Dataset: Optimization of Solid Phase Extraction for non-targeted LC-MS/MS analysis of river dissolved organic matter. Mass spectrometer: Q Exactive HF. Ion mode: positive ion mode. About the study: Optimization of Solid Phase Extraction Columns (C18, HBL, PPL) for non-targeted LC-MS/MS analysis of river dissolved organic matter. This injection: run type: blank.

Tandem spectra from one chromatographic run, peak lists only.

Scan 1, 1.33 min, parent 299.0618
mass	Abundance (%)
299.062	100
283.030	15
281.050	5
266.997	5
265.020	4
219.858	13
179.901	4
55.918	5

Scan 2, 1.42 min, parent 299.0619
mass	Abundance (%)
299.062	100
283.029	28
219.853	13
116.494	5
114.267	6
93.620	5
69.681	5
55.583	6
51.135	5
50.422	5

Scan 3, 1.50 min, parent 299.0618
mass	Abundance (%)
299.062	100
292.077	6
283.030	27
281.050	8
219.854	20
196.809	6
155.857	7

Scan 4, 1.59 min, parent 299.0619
mass	Abundance (%)
299.062	100
295.739	6
283.031	18
219.873	11
219.849	15
189.187	6
145.828	6

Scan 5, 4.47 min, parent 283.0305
mass	Abundance (%)
268.978	100
266.999	13
220.177	20
179.022	9
71.041	8

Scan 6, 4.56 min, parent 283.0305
mass	Abundance (%)
268.978	100
266.997	14
218.219	43
91.966	9

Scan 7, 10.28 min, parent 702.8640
mass	Abundance (%)
362.922	6
303.315	11
226.952	100
204.147	6
158.964	48
117.154	5
90.977	73

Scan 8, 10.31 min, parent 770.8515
mass	Abundance (%)
362.922	8
282.236	6
226.951	100
158.964	47
111.974	6
90.977	51
67.011	6
66.099	6

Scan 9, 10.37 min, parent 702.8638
mass	Abundance (%)
648.733	4
519.321	4
362.923	6
226.951	100
216.865	4
158.964	62
148.030	5
90.977	68

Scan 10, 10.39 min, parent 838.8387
mass	Abundance (%)
459.002	6
430.913	10
410.783	6
365.077	6
362.926	20
357.435	6
241.239	6
226.951	100
195.807	6
177.898	6
158.965	47
92.898	6
90.977	51

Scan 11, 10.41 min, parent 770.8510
mass	Abundance (%)
362.925	12
303.344	7
303.312	5
226.951	100
217.761	28
158.964	56
142.186	4
107.059	5
90.977	63
69.015	5

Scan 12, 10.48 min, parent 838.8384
mass	Abundance (%)
397.473	6
362.924	16
226.951	100
164.111	6
158.964	49
105.868	6
90.977	50
61.930	6

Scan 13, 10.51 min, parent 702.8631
mass	Abundance (%)
416.866	5
303.318	4
226.951	100
158.964	64
115.880	4
90.977	69

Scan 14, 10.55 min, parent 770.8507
mass	Abundance (%)
671.997	6
638.719	6
607.119	5
226.951	100
198.209	6
161.098	7
158.964	59
117.975	6
90.977	69

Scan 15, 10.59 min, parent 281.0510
mass	Abundance (%)
281.051	29
266.999	60
217.753	100
172.070	17
137.949	19
91.058	31
73.047	29

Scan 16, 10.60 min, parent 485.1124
mass	Abundance (%)
485.112	100
303.341	11
217.255	47

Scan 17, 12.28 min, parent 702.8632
mass	Abundance (%)
327.966	6
303.320	12
226.951	100
166.926	5
161.839	5
158.964	67
123.855	5
90.977	68
75.035	6
61.993	5

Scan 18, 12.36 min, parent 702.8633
mass	Abundance (%)
451.055	5
362.924	6
303.316	10
226.978	8
226.952	100
158.964	47
90.977	73
79.910	4
58.078	4

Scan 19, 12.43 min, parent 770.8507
mass	Abundance (%)
711.281	6
692.885	5
644.180	6
362.926	9
226.952	100
158.964	61
143.028	5
90.977	62

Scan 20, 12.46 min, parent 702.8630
mass	Abundance (%)
246.256	5
239.890	4
226.951	100
220.881	4
158.964	51
90.977	65
85.896	4

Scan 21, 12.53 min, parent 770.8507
mass	Abundance (%)
458.969	4
370.766	4
362.925	11
295.728	4
226.951	100
158.964	48
90.977	57

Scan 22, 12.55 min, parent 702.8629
mass	Abundance (%)
362.924	5
226.951	100
226.927	7
158.964	62
90.977	66

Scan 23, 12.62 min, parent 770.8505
mass	Abundance (%)
444.209	6
362.925	9
226.951	100
158.964	53
90.977	58

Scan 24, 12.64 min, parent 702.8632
mass	Abundance (%)
362.927	5
303.319	4
226.951	100
158.964	63
90.977	68

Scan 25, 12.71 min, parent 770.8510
mass	Abundance (%)
719.659	5
362.925	12
303.346	8
303.305	7
294.939	5
226.952	100
226.928	5
158.964	52
90.977	57

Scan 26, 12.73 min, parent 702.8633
mass	Abundance (%)
303.320	5
226.951	100
158.964	67
90.977	67

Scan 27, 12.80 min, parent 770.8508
mass	Abundance (%)
362.924	10
226.951	100
158.964	60
112.992	5
90.977	64

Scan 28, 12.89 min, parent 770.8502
mass	Abundance (%)
362.924	10
226.951	100
223.930	7
158.964	48
90.977	60

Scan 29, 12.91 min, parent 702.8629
mass	Abundance (%)
362.927	6
303.343	5
226.951	100
158.964	61
90.977	74

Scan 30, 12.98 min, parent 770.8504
mass	Abundance (%)
362.924	9
226.952	100
226.927	5
223.922	5
158.964	60
90.977	56

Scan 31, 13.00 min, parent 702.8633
mass	Abundance (%)
362.925	7
226.951	100
158.964	61
90.977	70

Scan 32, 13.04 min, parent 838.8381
mass	Abundance (%)
430.912	5
362.927	16
303.320	6
294.938	5
226.951	100
217.112	23
158.964	41
90.977	47

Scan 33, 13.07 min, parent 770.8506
mass	Abundance (%)
362.927	10
303.327	9
294.940	4
226.977	6
226.952	100
158.964	65
90.977	58

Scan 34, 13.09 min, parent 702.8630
mass	Abundance (%)
226.977	4
226.951	100
158.964	60
90.977	75

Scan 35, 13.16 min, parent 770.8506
mass	Abundance (%)
362.925	9
303.345	5
226.951	100
158.964	48
90.977	51

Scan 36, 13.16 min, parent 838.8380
mass	Abundance (%)
362.926	16
294.938	6
226.951	100
226.927	5
158.964	48
90.977	47

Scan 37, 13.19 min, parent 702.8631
mass	Abundance (%)
362.925	4
303.349	4
303.312	4
226.951	100
158.964	67
90.977	70

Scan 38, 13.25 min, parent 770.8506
mass	Abundance (%)
362.925	13
303.323	10
226.952	100
158.964	62
90.977	68

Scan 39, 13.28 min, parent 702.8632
mass	Abundance (%)
226.951	100
158.964	64
90.977	73

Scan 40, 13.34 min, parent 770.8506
mass	Abundance (%)
362.925	8
303.342	4
226.977	5
226.951	100
158.964	66
90.977	66

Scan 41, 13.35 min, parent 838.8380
mass	Abundance (%)
430.917	5
362.927	21
303.339	9
294.938	8
226.951	100
226.927	6
158.964	52
90.977	49

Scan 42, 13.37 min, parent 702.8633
mass	Abundance (%)
362.925	5
226.951	100
158.964	58
90.977	69

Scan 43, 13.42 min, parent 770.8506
mass	Abundance (%)
362.925	10
226.951	100
158.964	60
90.977	69

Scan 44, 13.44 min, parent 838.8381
mass	Abundance (%)
430.911	7
362.925	23
294.939	6
226.952	100
158.964	45
90.977	49

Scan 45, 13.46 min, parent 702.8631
mass	Abundance (%)
362.926	6
226.952	100
158.964	66
90.977	78

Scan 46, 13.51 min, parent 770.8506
mass	Abundance (%)
362.925	10
303.321	6
226.951	100
158.964	46
90.977	56

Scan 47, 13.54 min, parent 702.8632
mass	Abundance (%)
362.925	6
303.354	4
226.951	100
158.964	67
90.977	73

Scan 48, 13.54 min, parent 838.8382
mass	Abundance (%)
430.913	5
362.926	18
226.951	100
158.964	47
90.977	54

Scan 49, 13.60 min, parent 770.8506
mass	Abundance (%)
362.926	10
226.977	5
226.951	100
223.760	4
158.964	50
90.977	57

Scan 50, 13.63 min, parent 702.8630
mass	Abundance (%)
362.928	4
303.329	5
226.951	100
158.964	61
90.977	62

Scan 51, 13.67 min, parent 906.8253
mass	Abundance (%)
430.913	10
362.924	17
294.937	6
226.951	100
226.927	7
183.192	4
158.964	47
90.977	47

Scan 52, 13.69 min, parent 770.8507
mass	Abundance (%)
362.927	12
303.335	4
294.939	5
226.951	100
217.100	16
158.964	55
90.977	65

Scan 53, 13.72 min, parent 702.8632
mass	Abundance (%)
362.924	5
303.338	6
226.977	4
226.951	100
158.964	58
90.977	72

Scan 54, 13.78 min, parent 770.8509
mass	Abundance (%)
362.925	8
294.938	4
226.951	100
158.964	56
90.977	54

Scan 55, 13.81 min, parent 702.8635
mass	Abundance (%)
226.951	100
158.964	61
90.977	72

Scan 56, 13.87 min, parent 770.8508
mass	Abundance (%)
362.927	10
294.938	4
226.977	5
226.952	100
158.964	60
90.977	67

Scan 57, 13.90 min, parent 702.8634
mass	Abundance (%)
226.952	100
223.943	4
158.964	64
90.977	76

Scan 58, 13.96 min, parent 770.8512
mass	Abundance (%)
362.926	11
294.939	5
226.951	100
158.964	43
90.977	45

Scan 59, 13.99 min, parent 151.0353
mass	Abundance (%)
146.030	37
145.983	17
141.950	52
128.019	100
127.972	21
118.944	15
118.035	29
105.004	27
100.025	53
86.993	21
82.014	18
68.943	81
68.936	69
67.936	28

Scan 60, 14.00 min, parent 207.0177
mass	Abundance (%)
184.002	12
156.991	6
133.975	43
116.972	9
115.964	100

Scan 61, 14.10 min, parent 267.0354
mass	Abundance (%)
267.033	16
265.018	18
252.983	26
249.052	35
231.041	13
229.001	31
223.281	13
178.200	8
159.021	10
91.058	100
73.047	86
68.077	8
55.906	8

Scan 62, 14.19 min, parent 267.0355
mass	Abundance (%)
267.035	19
265.019	19
252.984	26
251.005	4
249.052	14
247.013	7
229.002	35
227.022	11
225.043	9
91.058	100
73.047	92

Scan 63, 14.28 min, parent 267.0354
mass	Abundance (%)
267.034	15
265.020	22
252.984	19
251.005	4
249.052	13
248.989	4
247.013	8
231.041	4
229.001	38
227.022	10
213.031	8
211.027	8
91.058	96
73.047	100

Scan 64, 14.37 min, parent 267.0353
mass	Abundance (%)
267.034	18
265.019	19
252.984	28
251.004	5
249.053	13
248.991	5
247.011	4
229.001	35
227.022	11
225.043	6
211.028	7
159.021	7
91.058	100
73.047	92

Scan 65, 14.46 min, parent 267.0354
mass	Abundance (%)
267.034	22
265.019	21
252.984	26
251.003	6
249.052	19
247.012	5
231.042	7
229.001	38
227.023	14
225.043	7
213.032	4
159.022	8
91.058	100
73.047	87

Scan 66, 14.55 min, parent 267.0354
mass	Abundance (%)
267.034	21
265.020	18
252.984	28
249.052	17
247.010	7
231.040	6
229.001	36
227.021	10
213.031	7
211.027	5
131.025	4
91.058	100
73.047	95
55.018	4

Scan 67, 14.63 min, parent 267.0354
mass	Abundance (%)
267.034	17
265.020	15
252.983	24
251.004	6
249.052	18
229.002	31
227.022	10
220.147	8
211.028	7
159.020	8
91.058	100
73.047	95
67.935	4
55.018	5

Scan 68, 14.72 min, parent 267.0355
mass	Abundance (%)
267.035	19
265.020	21
252.984	32
249.051	21
248.988	5
247.013	8
229.001	37
227.022	11
225.043	6
213.031	8
211.029	5
159.021	8
91.058	96
73.047	100

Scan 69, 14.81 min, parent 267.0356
mass	Abundance (%)
267.034	17
265.020	15
252.983	30
249.052	23
247.012	8
231.042	7
229.002	34
227.022	13
225.043	6
224.106	7
159.020	7
91.058	90
73.047	100
55.019	8

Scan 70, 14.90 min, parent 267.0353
mass	Abundance (%)
267.034	14
265.019	16
252.983	26
251.004	7
248.990	4
247.013	6
229.002	29
227.021	15
225.042	8
211.027	8
91.058	97
73.047	100

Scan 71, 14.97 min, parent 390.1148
mass	Abundance (%)
301.040	12
285.045	51
285.010	8
283.030	100
269.015	8
266.999	9
148.883	4
107.846	4

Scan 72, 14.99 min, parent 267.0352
mass	Abundance (%)
267.035	20
265.019	22
252.983	30
251.003	10
248.990	5
247.013	9
229.002	36
227.022	13
225.044	7
211.028	7
91.058	100
73.047	97

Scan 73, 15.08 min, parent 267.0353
mass	Abundance (%)
267.034	18
265.020	25
252.983	25
251.005	7
247.013	5
229.002	35
227.022	12
225.043	7
211.028	5
91.058	100
75.027	4
73.047	100

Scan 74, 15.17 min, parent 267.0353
mass	Abundance (%)
267.034	24
265.019	21
252.983	27
251.004	6
248.989	4
247.012	6
229.001	38
227.023	13
225.043	7
211.026	7
91.058	100
75.026	4
73.047	98

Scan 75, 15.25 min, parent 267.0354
mass	Abundance (%)
267.034	21
265.020	19
252.984	27
251.005	5
247.012	7
229.002	33
227.023	11
225.042	6
211.027	7
91.058	100
73.047	93

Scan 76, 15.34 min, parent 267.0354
mass	Abundance (%)
267.035	22
265.020	24
252.984	26
251.005	6
248.989	5
247.012	10
229.001	33
227.022	13
225.043	6
211.027	5
91.058	100
73.047	98

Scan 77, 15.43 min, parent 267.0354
mass	Abundance (%)
267.034	21
265.019	19
252.983	23
251.003	9
248.987	4
247.011	7
229.002	37
227.023	10
225.043	6
211.027	8
91.058	97
73.047	100

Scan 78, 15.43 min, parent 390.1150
mass	Abundance (%)
301.040	13
293.340	4
285.046	65
285.012	8
283.031	100
269.014	5
267.032	5
267.001	5
244.925	4

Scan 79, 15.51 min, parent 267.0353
mass	Abundance (%)
267.035	21
265.019	18
252.984	25
251.004	7
247.012	5
229.001	39
227.023	11
225.043	6
211.028	6
91.058	97
73.047	100

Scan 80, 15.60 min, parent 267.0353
mass	Abundance (%)
267.035	17
265.019	17
252.983	27
251.004	7
247.012	7
229.001	38
227.022	11
225.043	7
220.981	4
211.027	4
91.058	100
73.047	92

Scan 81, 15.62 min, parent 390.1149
mass	Abundance (%)
301.041	8
285.046	54
285.012	5
283.030	100
269.016	5
266.998	7

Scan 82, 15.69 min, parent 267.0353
mass	Abundance (%)
267.034	20
265.019	19
252.983	25
251.005	7
247.013	6
240.946	4
229.001	32
227.023	11
225.043	6
211.027	6
91.058	98
73.047	100

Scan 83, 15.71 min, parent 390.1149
mass	Abundance (%)
301.042	9
285.045	59
285.011	4
283.066	5
283.030	100
269.014	7
267.000	5

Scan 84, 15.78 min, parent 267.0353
mass	Abundance (%)
267.034	19
265.020	18
252.984	27
251.004	6
247.012	6
240.946	4
229.002	38
227.022	11
225.043	8
211.027	7
91.058	100
73.047	97

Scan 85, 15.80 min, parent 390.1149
mass	Abundance (%)
301.040	8
285.046	58
285.011	6
283.030	100
269.015	6
266.999	7
218.803	13

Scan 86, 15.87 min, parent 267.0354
mass	Abundance (%)
267.035	19
265.019	24
252.983	27
251.005	7
247.012	6
229.002	37
227.022	12
225.043	5
222.193	5
211.027	7
91.058	96
73.047	100
61.011	4

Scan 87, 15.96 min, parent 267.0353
mass	Abundance (%)
267.034	19
265.019	19
252.983	22
251.004	9
248.989	4
247.012	6
229.002	31
227.022	8
225.044	8
211.027	6
91.058	100
73.047	95

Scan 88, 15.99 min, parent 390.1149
mass	Abundance (%)
303.324	6
301.041	10
285.045	62
285.010	6
283.030	100
269.014	5
266.999	6
